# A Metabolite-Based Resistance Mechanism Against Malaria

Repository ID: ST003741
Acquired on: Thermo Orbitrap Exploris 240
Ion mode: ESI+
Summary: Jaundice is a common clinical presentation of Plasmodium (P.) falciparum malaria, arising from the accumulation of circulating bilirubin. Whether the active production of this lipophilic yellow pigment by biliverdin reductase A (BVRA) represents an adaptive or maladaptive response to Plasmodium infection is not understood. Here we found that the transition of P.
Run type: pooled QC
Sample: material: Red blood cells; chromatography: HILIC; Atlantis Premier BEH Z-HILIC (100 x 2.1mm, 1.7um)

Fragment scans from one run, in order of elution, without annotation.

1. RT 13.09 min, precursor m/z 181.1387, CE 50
61.0589 38
74.0785 100
76.0942 4
121.0873 23
135.1143 11
164.1126 7
181.1390 27

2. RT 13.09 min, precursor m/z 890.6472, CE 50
497.2101 49
654.3590 100
767.4400 100
768.4390 59
820.4680 46

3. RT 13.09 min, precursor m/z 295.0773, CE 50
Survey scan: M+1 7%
130.7149 88
179.0909 100
201.4200 93
238.8284 89

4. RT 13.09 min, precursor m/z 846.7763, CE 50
415.0646 75
457.1955 84
462.6944 80
517.7048 79
544.5840 77
563.2688 83
569.8913 100
570.7015 84
571.6734 77
601.3745 87
621.3323 78
707.2548 78
741.0176 86
789.2316 91
821.4539 76

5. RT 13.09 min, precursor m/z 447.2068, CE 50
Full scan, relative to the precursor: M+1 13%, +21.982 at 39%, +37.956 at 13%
70.0655 75
71.0092 79
84.9447 89
124.1327 77
125.9267 87
175.1191 100
409.7469 83

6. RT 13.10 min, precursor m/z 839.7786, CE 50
110.0710 100
153.1967 80
167.0663 74
313.1826 77
328.7502 90
467.1111 81

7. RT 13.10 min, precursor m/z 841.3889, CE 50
476.2747 56
553.3123 58
654.3661 100
767.4397 99
772.4323 83

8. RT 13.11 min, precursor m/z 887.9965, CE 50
144.9949 93
193.0599 92
293.2640 90
879.9980 100

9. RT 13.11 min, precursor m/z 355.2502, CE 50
60.1935 82
94.8379 71
109.3379 77
228.4335 100
263.7777 77

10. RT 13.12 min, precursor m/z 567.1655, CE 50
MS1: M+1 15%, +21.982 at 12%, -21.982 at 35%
65.0868 92
117.6885 89
123.7713 98
253.8156 100

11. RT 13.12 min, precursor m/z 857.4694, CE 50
110.0713 76
129.1024 100
143.1546 35
321.6538 38
662.7373 44

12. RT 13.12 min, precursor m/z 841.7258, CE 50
577.8286 69
648.2352 68
654.3568 100
718.0300 61
767.4355 83

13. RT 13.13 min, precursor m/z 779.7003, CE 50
529.4175 100

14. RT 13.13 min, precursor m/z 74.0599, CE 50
46.0651 100
74.0605 8

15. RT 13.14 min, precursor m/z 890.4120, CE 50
726.9180 56
767.4457 100
886.3504 86

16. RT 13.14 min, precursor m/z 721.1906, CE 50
84.0807 82
86.0966 79
110.0716 100
120.0813 46
192.9659 34
504.9773 40
568.6029 35

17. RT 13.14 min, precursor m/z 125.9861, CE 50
57.0212 34
84.9598 36
100.0925 33
108.0446 100

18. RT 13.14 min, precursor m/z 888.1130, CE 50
103.1574 86
228.4267 100

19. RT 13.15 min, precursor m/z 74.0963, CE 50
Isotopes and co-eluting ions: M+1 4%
46.0650 12
74.0963 100

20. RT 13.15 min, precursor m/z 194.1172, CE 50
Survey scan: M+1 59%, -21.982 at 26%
58.0652 28
107.0495 21
135.0441 100
194.1169 50

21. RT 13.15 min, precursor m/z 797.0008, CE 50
478.8168 93
767.4484 100

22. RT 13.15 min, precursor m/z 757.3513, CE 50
420.3447 100

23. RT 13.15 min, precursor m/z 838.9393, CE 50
94.5991 90
138.2225 89
142.4232 82
147.2121 87
171.3725 81
228.4319 93
280.4633 100
751.6423 85

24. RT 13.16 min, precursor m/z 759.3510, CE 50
84.0808 84
86.0964 79
110.0714 100
129.1027 38
195.0661 29
195.9180 25
274.9396 29

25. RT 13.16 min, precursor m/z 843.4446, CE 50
552.8586 97
836.0573 100

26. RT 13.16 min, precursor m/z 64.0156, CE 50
49.6326 100

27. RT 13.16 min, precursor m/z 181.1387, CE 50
61.0590 40
74.0785 100
76.0943 5
121.0874 27
135.1142 13
164.1122 5
181.1391 31

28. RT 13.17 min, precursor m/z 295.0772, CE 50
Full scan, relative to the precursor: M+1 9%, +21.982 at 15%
80.7053 79
99.2175 80
133.7323 81
161.4399 83
175.1200 100

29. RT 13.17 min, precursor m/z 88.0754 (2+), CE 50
43.0178 19
46.4692 8
70.0651 67
88.0756 100
101.5513 9
129.4149 8
169.2493 8
174.0700 8

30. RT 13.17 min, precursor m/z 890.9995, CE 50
451.2655 39
654.3629 70
655.3564 69
693.3749 49
767.4393 100
787.9398 52

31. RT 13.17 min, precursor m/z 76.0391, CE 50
76.0393 100
76.0941 37

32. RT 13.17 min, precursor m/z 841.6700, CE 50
501.5110 48
553.3160 61
571.7991 45
654.3615 68
767.4458 100

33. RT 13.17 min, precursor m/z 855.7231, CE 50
110.0715 100
120.0811 36
142.1443 32
632.1406 35
744.5468 41

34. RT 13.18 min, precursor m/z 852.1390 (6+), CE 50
678.1373 90
2260.7419 100

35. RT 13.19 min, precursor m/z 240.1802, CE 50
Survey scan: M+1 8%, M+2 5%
51.1422 87
66.2848 93
106.9995 91
131.0640 100
188.5713 86
231.6814 97

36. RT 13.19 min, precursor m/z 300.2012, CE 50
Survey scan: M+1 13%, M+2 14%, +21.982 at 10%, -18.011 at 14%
51.1299 79
65.7346 85
93.3330 99
120.2359 90
154.8645 100
161.3640 88
176.6253 85
182.3003 100
193.6561 91

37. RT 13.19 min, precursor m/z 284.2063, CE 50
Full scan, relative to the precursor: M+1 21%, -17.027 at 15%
53.5865 91
153.4805 100
173.4128 82

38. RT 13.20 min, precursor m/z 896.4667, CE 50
467.0142 87
887.3569 100

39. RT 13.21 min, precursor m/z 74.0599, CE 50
46.0651 100
74.0601 5

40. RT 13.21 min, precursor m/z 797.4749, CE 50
633.8234 100
